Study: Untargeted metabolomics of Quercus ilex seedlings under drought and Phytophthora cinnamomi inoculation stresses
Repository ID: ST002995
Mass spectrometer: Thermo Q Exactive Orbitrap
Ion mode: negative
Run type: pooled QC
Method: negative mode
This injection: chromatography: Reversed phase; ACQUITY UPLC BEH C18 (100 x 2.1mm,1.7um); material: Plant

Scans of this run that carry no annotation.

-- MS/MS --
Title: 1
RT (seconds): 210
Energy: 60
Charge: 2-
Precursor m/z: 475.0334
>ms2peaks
91.460 <26>
95.014 <42>
123.009 <50>
125.024 <39>
145.030 <29>
201.019 <27>
229.014 <35>
275.020 <47>
300.999 <100>
391.031 <24>

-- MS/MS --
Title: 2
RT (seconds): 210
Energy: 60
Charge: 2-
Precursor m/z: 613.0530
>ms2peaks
137.025 <22>
228.007 <11>
229.014 <16>
231.029 <10>
275.020 <38>
289.072 <19>
299.991 <27>
300.999 <100>
322.980 <27>
425.015 <16>

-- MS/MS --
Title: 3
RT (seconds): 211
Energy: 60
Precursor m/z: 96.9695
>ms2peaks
78.959 <100>
96.970 <9>

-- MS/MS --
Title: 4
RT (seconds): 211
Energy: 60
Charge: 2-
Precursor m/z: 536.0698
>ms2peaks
123.045 <8>
145.030 <8>
201.019 <7>
229.014 <11>
249.041 <10>
257.009 <9>
275.021 <18>
289.073 <8>
299.992 <7>
300.999 <100>

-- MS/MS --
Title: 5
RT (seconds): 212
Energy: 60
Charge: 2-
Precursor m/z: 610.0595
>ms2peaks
91.460 <36>
125.025 <89>
137.025 <44>
145.030 <32>
167.036 <28>
275.019 <56>
301.000 <100>
305.067 <40>
467.026 <40>
493.005 <43>

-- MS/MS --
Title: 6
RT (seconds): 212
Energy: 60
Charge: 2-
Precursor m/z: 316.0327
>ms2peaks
95.014 <34>
107.014 <23>
123.009 <53>
124.017 <89>
125.025 <100>
166.998 <22>
169.014 <62>
275.020 <21>
301.000 <55>
316.033 <48>

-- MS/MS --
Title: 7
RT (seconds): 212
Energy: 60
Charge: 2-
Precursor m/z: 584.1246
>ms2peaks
91.460 <41>
109.030 <20>
123.045 <25>
125.024 <100>
151.040 <26>
161.024 <19>
167.035 <20>
177.020 <33>
243.029 <15>
289.072 <25>

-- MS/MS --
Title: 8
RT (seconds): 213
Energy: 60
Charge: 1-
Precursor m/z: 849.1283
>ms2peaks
65.055 <35>
69.928 <33>
125.025 <61>
137.025 <49>
164.871 <42>
262.055 <50>
269.045 <48>
289.073 <100>
519.206 <50>
612.786 <60>

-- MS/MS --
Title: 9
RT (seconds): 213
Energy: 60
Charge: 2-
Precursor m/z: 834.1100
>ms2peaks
149.024 <65>
161.025 <41>
163.004 <28>
165.019 <78>
177.019 <100>
249.041 <25>
300.999 <63>
327.051 <86>
467.027 <45>
493.004 <42>

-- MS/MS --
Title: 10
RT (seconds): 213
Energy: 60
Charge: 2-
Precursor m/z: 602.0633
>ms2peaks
109.030 <29>
123.045 <28>
125.024 <26>
137.024 <27>
249.040 <31>
275.020 <62>
289.072 <55>
300.999 <100>
467.026 <51>
493.005 <44>

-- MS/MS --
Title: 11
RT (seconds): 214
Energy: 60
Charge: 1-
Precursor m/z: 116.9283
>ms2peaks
73.030 <4>
99.926 <89>
116.929 <100>

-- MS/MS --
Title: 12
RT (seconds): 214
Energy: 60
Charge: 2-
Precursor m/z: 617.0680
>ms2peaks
123.009 <10>
125.025 <13>
145.030 <15>
203.035 <12>
229.014 <13>
231.030 <18>
249.040 <33>
275.020 <20>
299.991 <10>
300.999 <100>

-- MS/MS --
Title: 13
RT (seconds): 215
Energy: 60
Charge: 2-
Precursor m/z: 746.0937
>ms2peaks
109.030 <30>
125.025 <100>
161.025 <51>
249.040 <28>
275.020 <42>
289.072 <77>
300.999 <74>
407.077 <52>
467.027 <40>
493.005 <39>

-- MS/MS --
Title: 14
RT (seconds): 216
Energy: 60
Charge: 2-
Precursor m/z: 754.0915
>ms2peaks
123.045 <36>
125.025 <81>
137.024 <31>
177.020 <100>
275.020 <35>
289.072 <65>
300.999 <84>
407.078 <88>
467.025 <40>
493.005 <47>

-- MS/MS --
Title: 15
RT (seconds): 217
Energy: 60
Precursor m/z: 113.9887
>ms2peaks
68.996 <100>
69.999 <90>
113.989 <5>

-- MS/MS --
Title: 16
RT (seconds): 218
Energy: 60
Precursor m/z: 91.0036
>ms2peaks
50.981 <91>
52.539 <79>
53.132 <74>
56.575 <77>
69.464 <88>
74.041 <76>
86.362 <100>

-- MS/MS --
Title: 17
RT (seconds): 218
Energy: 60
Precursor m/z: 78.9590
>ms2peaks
62.964 <1>
78.959 <100>

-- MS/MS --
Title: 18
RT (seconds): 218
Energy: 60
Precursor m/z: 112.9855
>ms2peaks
68.996 <100>
112.986 <2>

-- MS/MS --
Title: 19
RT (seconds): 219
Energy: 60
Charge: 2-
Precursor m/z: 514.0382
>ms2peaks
91.457 <36>
91.463 <68>
123.009 <37>
145.029 <30>
163.040 <33>
203.036 <23>
231.031 <26>
249.041 <100>
275.020 <40>
300.996 <26>

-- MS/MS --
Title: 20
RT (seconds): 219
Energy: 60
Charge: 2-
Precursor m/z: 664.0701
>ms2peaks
123.009 <40>
123.045 <34>
125.025 <48>
137.025 <34>
249.041 <48>
275.019 <78>
289.072 <76>
300.999 <100>
467.025 <40>
493.006 <45>

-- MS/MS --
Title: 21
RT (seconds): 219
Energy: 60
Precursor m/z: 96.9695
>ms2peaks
78.959 <100>
96.970 <9>

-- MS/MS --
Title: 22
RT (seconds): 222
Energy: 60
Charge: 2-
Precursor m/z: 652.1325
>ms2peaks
109.030 <16>
123.045 <22>
125.025 <100>
137.025 <13>
151.040 <36>
161.025 <27>
243.031 <22>
287.058 <13>
289.072 <37>
303.050 <15>

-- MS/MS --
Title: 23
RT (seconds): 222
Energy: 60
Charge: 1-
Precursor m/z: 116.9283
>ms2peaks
73.030 <4>
99.926 <88>
116.929 <100>

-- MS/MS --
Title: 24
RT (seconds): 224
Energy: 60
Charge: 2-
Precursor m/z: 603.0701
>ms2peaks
109.030 <48>
123.045 <31>
125.024 <68>
169.014 <48>
231.030 <38>
249.040 <78>
275.020 <100>
289.072 <55>
300.999 <81>
343.010 <50>

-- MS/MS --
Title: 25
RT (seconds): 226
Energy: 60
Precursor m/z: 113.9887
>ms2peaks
68.996 <100>
69.999 <94>
113.989 <5>

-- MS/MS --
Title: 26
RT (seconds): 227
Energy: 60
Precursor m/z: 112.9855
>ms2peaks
68.996 <100>
112.986 <2>

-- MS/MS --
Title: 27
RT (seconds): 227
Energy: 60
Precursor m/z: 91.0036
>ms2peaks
53.858 <79>
54.575 <73>
67.154 <77>
70.650 <100>
73.635 <92>
84.888 <96>

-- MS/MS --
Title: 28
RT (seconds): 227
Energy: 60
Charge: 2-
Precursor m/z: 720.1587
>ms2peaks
109.030 <17>
123.045 <17>
125.024 <100>
151.040 <21>
161.025 <34>
175.040 <13>
243.030 <19>
287.057 <15>
289.072 <31>
407.077 <13>

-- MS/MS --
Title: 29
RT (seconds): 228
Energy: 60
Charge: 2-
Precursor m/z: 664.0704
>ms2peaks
95.014 <31>
109.030 <37>
123.045 <35>
125.024 <74>
137.024 <34>
249.040 <40>
275.020 <63>
289.072 <39>
300.999 <100>
493.005 <36>

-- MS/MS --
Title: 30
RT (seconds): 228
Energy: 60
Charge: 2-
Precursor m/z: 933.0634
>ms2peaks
145.029 <8>
201.019 <7>
229.015 <11>
257.009 <7>
275.019 <11>
298.984 <7>
299.992 <14>
300.999 <100>
302.003 <8>
425.016 <13>

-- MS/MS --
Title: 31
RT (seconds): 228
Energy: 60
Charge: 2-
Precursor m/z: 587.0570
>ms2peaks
125.024 <13>
145.030 <9>
201.019 <9>
203.035 <10>
245.007 <7>
249.040 <10>
257.009 <7>
275.020 <17>
300.999 <100>
1144.374 <7>

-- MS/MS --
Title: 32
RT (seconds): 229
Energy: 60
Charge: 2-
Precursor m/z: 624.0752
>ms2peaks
123.009 <10>
123.046 <10>
145.030 <12>
173.025 <12>
201.020 <10>
229.015 <11>
231.030 <10>
249.040 <31>
275.020 <17>
300.999 <100>

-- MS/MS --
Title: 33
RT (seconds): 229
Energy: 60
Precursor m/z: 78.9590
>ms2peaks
62.964 <1>
78.959 <100>

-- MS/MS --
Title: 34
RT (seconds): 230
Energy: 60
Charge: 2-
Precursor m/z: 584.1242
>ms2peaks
91.459 <23>
123.046 <24>
125.024 <100>
137.025 <15>
151.040 <26>
161.025 <23>
167.035 <17>
177.019 <33>
243.030 <16>
289.072 <18>

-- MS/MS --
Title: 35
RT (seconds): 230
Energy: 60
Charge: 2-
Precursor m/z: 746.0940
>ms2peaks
109.030 <28>
125.024 <100>
137.025 <44>
161.025 <34>
249.041 <30>
289.072 <60>
300.999 <77>
407.077 <40>
467.024 <38>
493.001 <29>

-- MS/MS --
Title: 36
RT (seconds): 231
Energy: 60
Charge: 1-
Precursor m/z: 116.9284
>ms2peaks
73.030 <3>
99.926 <94>
116.929 <100>

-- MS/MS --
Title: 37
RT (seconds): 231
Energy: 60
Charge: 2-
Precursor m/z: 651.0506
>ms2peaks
109.029 <35>
137.025 <39>
145.030 <30>
249.040 <34>
275.020 <70>
289.072 <65>
300.999 <100>
457.022 <38>
467.027 <47>
493.006 <46>

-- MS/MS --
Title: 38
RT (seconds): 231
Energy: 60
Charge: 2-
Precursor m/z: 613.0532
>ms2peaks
91.461 <28>
137.025 <21>
229.014 <22>
249.040 <36>
275.019 <64>
289.072 <23>
299.991 <33>
300.999 <100>
322.981 <34>
425.016 <26>

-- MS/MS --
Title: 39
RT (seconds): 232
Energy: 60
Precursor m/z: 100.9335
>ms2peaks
50.926 <1>
59.014 <6>
73.029 <8>
83.931 <19>
100.934 <100>

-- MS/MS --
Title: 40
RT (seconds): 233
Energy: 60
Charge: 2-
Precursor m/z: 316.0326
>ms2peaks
91.457 <26>
91.464 <63>
95.014 <32>
123.009 <98>
124.017 <44>
125.024 <100>
169.015 <75>
300.999 <48>
313.058 <28>
316.034 <41>

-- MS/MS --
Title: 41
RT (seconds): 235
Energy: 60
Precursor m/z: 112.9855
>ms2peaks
68.996 <100>
112.986 <2>

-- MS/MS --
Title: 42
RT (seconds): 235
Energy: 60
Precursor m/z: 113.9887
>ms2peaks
68.996 <100>
69.999 <91>
113.989 <5>

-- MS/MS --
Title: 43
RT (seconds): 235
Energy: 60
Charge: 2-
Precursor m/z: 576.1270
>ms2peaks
109.030 <16>
123.045 <27>
125.024 <100>
133.029 <10>
137.024 <10>
151.040 <32>
161.024 <28>
175.040 <12>
243.030 <13>
289.072 <22>

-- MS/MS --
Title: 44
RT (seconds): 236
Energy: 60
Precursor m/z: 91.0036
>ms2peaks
51.046 <74>
61.266 <83>
78.322 <88>
86.702 <100>

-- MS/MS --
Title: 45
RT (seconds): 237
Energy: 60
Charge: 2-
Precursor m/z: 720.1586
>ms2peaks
109.030 <14>
123.045 <14>
125.024 <100>
151.040 <22>
161.025 <31>
175.040 <15>
243.030 <18>
287.057 <18>
289.072 <26>
407.079 <15>

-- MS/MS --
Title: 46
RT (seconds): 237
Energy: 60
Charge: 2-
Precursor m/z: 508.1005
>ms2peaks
83.014 <9>
109.030 <22>
123.045 <29>
125.024 <100>
151.040 <33>
161.025 <20>
169.014 <18>
243.031 <12>
245.083 <8>
289.073 <26>

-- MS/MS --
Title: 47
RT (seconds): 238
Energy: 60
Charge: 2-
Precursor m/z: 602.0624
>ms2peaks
109.030 <31>
123.045 <29>
125.024 <31>
137.024 <30>
249.041 <29>
275.021 <66>
289.072 <57>
300.998 <100>
467.025 <44>
493.007 <37>

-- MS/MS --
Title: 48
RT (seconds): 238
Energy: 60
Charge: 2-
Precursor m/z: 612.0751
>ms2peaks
123.045 <9>
125.024 <9>
145.030 <10>
229.014 <15>
231.030 <11>
249.041 <30>
275.019 <28>
283.996 <10>
299.992 <11>
300.999 <100>

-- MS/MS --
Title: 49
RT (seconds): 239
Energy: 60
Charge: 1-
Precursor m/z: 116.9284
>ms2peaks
99.926 <95>
116.929 <100>

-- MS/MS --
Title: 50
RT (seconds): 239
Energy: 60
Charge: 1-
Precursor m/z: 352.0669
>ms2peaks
61.988 <100>

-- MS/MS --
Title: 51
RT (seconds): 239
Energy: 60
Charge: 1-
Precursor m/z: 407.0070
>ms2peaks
99.926 <51>
116.929 <100>

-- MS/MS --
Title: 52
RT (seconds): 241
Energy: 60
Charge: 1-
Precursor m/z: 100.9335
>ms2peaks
59.014 <1>
73.029 <2>
83.931 <17>
100.934 <100>

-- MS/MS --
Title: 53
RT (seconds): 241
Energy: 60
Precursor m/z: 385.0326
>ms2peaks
78.959 <100>
96.970 <54>

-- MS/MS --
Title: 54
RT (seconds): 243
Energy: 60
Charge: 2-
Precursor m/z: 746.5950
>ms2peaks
109.030 <39>
123.045 <38>
125.024 <100>
137.025 <44>
161.025 <41>
275.021 <43>
289.072 <80>
300.999 <72>
407.077 <42>
467.025 <35>

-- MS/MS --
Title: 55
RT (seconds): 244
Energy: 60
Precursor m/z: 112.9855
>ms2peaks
68.996 <100>
112.986 <2>

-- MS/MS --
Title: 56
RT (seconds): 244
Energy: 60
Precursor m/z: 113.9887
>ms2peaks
68.996 <100>
69.999 <96>
113.989 <5>

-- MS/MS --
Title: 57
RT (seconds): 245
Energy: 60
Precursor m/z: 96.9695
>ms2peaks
78.959 <100>
96.970 <9>

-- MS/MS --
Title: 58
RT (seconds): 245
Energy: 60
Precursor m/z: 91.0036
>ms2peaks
54.667 <71>
60.837 <84>
67.258 <81>
89.264 <100>

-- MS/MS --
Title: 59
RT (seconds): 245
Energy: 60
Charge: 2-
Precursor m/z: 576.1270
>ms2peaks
109.030 <15>
123.045 <28>
125.024 <100>
133.030 <13>
151.040 <38>
161.024 <32>
175.040 <14>
243.030 <14>
289.072 <23>
407.077 <16>

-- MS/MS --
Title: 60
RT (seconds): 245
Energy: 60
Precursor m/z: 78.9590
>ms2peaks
62.964 <1>
78.959 <100>

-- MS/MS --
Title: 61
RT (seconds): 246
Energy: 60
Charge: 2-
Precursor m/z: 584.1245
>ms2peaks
91.459 <15>
109.030 <18>
123.045 <23>
125.024 <100>
137.025 <18>
151.040 <29>
161.025 <16>
167.035 <15>
177.019 <32>
289.072 <29>

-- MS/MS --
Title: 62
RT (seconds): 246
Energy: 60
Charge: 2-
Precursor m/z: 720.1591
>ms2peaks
109.030 <12>
123.045 <18>
125.024 <100>
137.024 <11>
151.040 <15>
161.025 <35>
175.040 <14>
243.030 <23>
287.056 <15>
289.072 <21>

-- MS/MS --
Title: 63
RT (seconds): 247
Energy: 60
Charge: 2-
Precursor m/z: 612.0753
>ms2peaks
123.045 <8>
125.025 <13>
145.029 <11>
175.040 <8>
203.035 <8>
229.015 <12>
249.040 <28>
275.020 <32>
283.998 <9>
300.999 <100>

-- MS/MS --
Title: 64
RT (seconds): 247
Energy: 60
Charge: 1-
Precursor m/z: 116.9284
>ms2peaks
73.030 <4>
99.926 <90>
116.929 <100>

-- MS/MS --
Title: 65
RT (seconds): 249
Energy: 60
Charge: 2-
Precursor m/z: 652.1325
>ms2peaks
91.462 <19>
109.030 <19>
123.045 <22>
125.024 <100>
151.040 <27>
161.025 <28>
169.014 <15>
243.031 <15>
287.057 <14>
289.072 <31>

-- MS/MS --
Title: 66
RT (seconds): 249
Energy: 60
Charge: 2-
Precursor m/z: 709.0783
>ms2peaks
123.009 <13>
124.017 <18>
125.025 <54>
169.015 <56>
201.019 <10>
229.014 <10>
275.019 <17>
299.990 <10>
300.999 <100>
633.069 <16>

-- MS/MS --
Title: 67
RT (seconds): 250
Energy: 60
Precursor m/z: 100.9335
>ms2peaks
55.019 <3>
59.014 <5>
73.029 <7>
83.931 <17>
100.934 <100>

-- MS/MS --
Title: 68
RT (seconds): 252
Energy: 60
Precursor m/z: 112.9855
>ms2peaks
68.996 <100>
112.986 <2>

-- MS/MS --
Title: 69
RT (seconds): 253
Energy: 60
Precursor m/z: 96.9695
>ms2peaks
78.959 <100>
96.970 <9>

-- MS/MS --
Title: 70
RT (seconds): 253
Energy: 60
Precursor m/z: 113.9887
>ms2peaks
68.996 <100>
69.999 <94>
113.989 <4>

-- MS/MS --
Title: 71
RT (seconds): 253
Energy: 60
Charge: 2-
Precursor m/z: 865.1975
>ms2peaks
125.024 <100>
151.040 <17>
161.025 <51>
175.040 <24>
177.019 <20>
243.030 <43>
255.030 <17>
287.057 <31>
289.072 <49>
407.077 <47>

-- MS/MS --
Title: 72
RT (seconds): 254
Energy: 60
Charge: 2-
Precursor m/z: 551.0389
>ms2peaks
95.014 <23>
123.009 <33>
124.017 <25>
125.025 <43>
169.015 <36>
229.015 <16>
275.020 <17>
299.991 <14>
300.999 <100>
391.031 <22>

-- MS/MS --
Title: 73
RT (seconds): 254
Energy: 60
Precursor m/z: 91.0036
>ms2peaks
60.255 <78>
60.270 <76>
67.086 <82>
70.184 <100>
71.353 <87>
72.572 <92>
83.341 <90>

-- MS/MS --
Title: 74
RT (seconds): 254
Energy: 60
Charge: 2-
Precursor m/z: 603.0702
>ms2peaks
109.029 <35>
125.024 <77>
169.015 <47>
249.040 <75>
275.020 <96>
289.072 <66>
299.020 <36>
300.999 <100>
315.015 <45>
343.010 <54>

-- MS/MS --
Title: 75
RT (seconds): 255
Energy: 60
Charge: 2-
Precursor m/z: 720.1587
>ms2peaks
109.029 <14>
123.045 <16>
125.024 <100>
151.040 <21>
161.025 <29>
175.040 <17>
243.030 <25>
287.057 <21>
289.072 <29>
407.077 <15>

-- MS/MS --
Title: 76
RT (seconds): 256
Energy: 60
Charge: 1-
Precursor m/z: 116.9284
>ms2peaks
73.030 <4>
99.926 <88>
116.929 <100>

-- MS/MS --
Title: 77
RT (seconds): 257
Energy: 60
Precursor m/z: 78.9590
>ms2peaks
62.964 <1>
78.959 <100>

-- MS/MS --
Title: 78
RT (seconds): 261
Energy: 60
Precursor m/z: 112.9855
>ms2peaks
68.996 <100>
112.986 <3>

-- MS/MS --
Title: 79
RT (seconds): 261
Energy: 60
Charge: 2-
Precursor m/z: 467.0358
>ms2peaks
91.458 <17>
91.464 <14>
125.024 <37>
169.014 <24>
229.014 <20>
245.009 <13>
275.020 <26>
300.999 <100>
302.003 <15>
391.031 <16>

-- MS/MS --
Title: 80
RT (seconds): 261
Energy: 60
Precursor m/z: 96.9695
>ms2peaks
78.959 <100>
96.970 <9>

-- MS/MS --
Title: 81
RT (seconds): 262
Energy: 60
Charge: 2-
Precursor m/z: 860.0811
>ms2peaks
124.016 <7>
125.025 <25>
169.014 <36>
173.024 <7>
229.015 <9>
275.020 <15>
299.992 <10>
300.999 <100>
302.003 <8>
633.076 <8>

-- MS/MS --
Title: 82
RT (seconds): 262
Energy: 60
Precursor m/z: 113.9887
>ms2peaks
68.996 <100>
69.999 <96>
113.989 <5>

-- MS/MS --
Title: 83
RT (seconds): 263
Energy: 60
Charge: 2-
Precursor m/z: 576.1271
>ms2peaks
109.030 <21>
123.045 <26>
125.024 <100>
133.029 <16>
151.040 <31>
161.024 <33>
175.040 <14>
243.031 <19>
289.072 <28>
407.075 <14>

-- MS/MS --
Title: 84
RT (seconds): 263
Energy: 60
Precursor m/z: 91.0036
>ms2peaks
56.882 <75>
63.616 <100>

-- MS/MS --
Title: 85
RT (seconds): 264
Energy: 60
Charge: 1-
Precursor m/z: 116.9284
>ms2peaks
73.030 <3>
99.926 <92>
116.929 <100>

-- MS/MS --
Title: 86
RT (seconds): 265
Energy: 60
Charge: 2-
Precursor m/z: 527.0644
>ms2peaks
145.029 <8>
173.025 <6>
201.019 <6>
229.014 <10>
249.040 <8>
275.020 <12>
283.997 <7>
299.991 <7>
300.999 <100>
302.003 <8>

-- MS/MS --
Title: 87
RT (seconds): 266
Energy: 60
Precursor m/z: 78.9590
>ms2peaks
62.964 <1>
78.959 <100>

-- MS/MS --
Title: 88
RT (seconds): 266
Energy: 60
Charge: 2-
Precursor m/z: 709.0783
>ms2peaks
123.009 <16>
124.017 <20>
125.024 <64>
145.030 <11>
169.014 <59>
229.015 <10>
275.020 <17>
300.999 <100>
617.076 <18>
633.077 <16>

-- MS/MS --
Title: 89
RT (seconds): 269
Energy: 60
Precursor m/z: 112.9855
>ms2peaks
68.996 <100>
112.986 <3>

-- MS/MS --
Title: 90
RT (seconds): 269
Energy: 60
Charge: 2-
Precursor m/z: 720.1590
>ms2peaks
123.045 <22>
125.024 <100>
133.030 <15>
151.040 <24>
161.025 <31>
175.040 <14>
243.030 <23>
287.056 <16>
289.073 <28>
407.077 <16>

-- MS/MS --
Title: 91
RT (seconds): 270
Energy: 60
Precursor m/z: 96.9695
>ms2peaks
78.959 <100>
96.970 <9>

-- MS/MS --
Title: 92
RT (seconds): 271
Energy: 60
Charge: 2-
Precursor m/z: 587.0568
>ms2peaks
91.462 <47>
123.045 <23>
125.024 <31>
151.040 <42>
161.025 <29>
249.040 <39>
275.020 <29>
289.072 <22>
300.999 <100>
1044.335 <22>

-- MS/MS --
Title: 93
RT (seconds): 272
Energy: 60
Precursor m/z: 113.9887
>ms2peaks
68.996 <100>
69.999 <96>
113.989 <5>

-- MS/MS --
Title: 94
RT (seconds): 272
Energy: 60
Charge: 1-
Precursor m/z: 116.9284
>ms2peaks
73.029 <4>
99.926 <92>
116.929 <100>

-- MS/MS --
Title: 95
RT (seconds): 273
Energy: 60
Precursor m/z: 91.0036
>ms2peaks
51.074 <80>
84.552 <100>
86.804 <94>

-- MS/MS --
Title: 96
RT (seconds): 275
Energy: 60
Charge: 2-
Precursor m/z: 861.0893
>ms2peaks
123.009 <17>
124.017 <15>
125.025 <62>
166.998 <12>
169.014 <93>
229.015 <13>
275.020 <20>
295.047 <16>
300.999 <100>
465.067 <15>

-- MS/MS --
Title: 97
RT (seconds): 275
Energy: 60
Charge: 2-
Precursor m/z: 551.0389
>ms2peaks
95.014 <23>
123.009 <34>
125.024 <45>
145.030 <17>
169.014 <25>
229.015 <17>
275.020 <22>
299.992 <17>
300.999 <100>
391.031 <27>

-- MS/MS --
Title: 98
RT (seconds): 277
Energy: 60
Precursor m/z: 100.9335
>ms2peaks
59.014 <2>
67.016 <1>
73.030 <4>
83.931 <15>
100.934 <100>

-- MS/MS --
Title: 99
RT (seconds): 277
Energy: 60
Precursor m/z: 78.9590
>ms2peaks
62.964 <1>
78.959 <100>

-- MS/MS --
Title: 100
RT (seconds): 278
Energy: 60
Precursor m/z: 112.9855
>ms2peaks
68.996 <100>
112.986 <2>

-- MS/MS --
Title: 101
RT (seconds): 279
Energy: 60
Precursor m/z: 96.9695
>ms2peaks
78.959 <100>
96.970 <9>

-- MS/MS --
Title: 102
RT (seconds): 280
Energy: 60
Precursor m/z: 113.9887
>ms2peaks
68.996 <100>
69.999 <94>
113.989 <5>

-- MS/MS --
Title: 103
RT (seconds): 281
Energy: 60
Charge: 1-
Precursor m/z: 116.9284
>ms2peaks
73.030 <4>
99.926 <88>
116.929 <100>

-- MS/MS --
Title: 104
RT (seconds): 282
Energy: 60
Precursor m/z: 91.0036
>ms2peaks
68.994 <79>
74.818 <97>
75.510 <100>

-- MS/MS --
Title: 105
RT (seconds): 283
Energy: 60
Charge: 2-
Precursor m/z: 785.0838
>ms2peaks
123.009 <15>
124.017 <13>
125.024 <40>
169.014 <44>
275.020 <13>
299.991 <12>
300.999 <100>
617.079 <14>
633.074 <22>
769.090 <21>

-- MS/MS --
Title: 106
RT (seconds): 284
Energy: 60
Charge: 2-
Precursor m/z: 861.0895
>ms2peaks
123.009 <18>
124.017 <17>
125.024 <62>
169.014 <81>
249.040 <16>
275.020 <25>
300.999 <100>
617.079 <18>
769.089 <20>
785.086 <17>

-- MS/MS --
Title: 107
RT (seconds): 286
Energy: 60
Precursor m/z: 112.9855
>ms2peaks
68.996 <100>
112.986 <3>

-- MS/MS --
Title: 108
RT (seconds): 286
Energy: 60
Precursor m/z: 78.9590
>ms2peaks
62.964 <1>
78.959 <100>

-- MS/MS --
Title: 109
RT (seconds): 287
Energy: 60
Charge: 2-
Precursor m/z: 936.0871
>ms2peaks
145.030 <8>
169.014 <26>
229.014 <11>
275.020 <13>
299.991 <11>
300.999 <100>
302.003 <9>
617.080 <11>
633.073 <7>
769.089 <14>

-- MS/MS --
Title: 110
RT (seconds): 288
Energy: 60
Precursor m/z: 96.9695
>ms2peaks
78.959 <100>
96.970 <9>

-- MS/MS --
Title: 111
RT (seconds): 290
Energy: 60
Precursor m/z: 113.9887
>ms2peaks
68.996 <100>
69.999 <93>
113.989 <5>

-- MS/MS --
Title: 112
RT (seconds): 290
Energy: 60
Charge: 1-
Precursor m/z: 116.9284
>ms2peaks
73.030 <3>
99.926 <93>
116.929 <100>

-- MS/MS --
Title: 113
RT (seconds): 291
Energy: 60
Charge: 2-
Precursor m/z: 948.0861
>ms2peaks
166.999 <15>
169.014 <100>
299.991 <21>
300.999 <67>
313.056 <24>
322.982 <12>
465.068 <31>
617.083 <18>
769.090 <26>
791.072 <11>

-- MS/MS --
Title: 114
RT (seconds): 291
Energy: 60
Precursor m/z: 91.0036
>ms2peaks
63.005 <95>
67.459 <99>
89.407 <100>

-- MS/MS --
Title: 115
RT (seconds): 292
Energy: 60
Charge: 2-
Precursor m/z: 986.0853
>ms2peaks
166.999 <14>
169.014 <76>
229.015 <14>
275.020 <25>
300.999 <100>
302.002 <19>
465.068 <14>
617.080 <22>
769.089 <38>
770.094 <19>

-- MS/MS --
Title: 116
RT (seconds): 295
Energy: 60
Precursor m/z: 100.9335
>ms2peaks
59.014 <5>
73.029 <6>
74.983 <1>
83.931 <17>
100.934 <100>

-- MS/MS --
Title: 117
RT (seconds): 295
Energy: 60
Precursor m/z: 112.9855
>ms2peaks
68.996 <100>
112.986 <3>

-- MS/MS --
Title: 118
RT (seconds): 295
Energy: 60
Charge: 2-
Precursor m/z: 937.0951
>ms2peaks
169.014 <67>
201.020 <11>
229.014 <12>
275.021 <20>
300.999 <100>
302.002 <10>
447.056 <11>
465.067 <10>
617.078 <21>
769.089 <28>
